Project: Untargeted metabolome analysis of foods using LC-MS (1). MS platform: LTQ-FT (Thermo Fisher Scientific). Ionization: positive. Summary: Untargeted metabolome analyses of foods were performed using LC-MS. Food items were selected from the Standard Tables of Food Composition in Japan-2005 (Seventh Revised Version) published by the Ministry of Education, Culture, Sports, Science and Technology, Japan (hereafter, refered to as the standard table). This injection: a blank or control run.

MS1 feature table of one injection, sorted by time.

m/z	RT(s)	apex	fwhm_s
460.330	4623	2.7e3	27
789.133	4625	5.5e3	15
360.274	4625	3.4e3	37
413.232	4627	3.2e3	56
392.287	4627	2.9e3	52
394.560	4628	3.3e3	8
381.243	4628	2.6e3	78
297.242	4630	4.6e3	12
357.245	4630	3.8e3	30
365.272	4630	3.2e3	27
751.770	4632	4.6e3	8
458.278	4632	2.9e3	28
373.240	4633	6.1e3	25
424.945	4633	4.3e3	10
394.592	4633	4.0e3	10
727.424	4635	4.0e3	15
311.221	4637	6.3e3	13
408.277	4638	6.1e3	46
789.147	4638	5.2e3	10
424.931	4638	3.7e3	33
552.413	4640	4.3e3	20
394.585	4640	3.8e3	20
727.426	4640	3.7e3	15
424.937	4640	3.2e3	20
378.285	4642	6.1e3	158
357.245	4642	4.0e3	22
1380.958	4642	3.6e3	31
460.341	4642	2.7e3	22
297.242	4643	4.6e3	15
552.404	4643	4.6e3	32
690.480	4645	2.9e3	15
690.491	4647	6.1e3	8
613.775	4647	5.5e3	10
440.267	4647	3.9e3	22
249.206	4647	3.2e3	45
369.224	4647	2.9e3	55
413.233	4647	2.7e3	17
683.400	4648	3.4e3	22
552.421	4650	4.3e3	12
920.680	4650	3.0e3	17
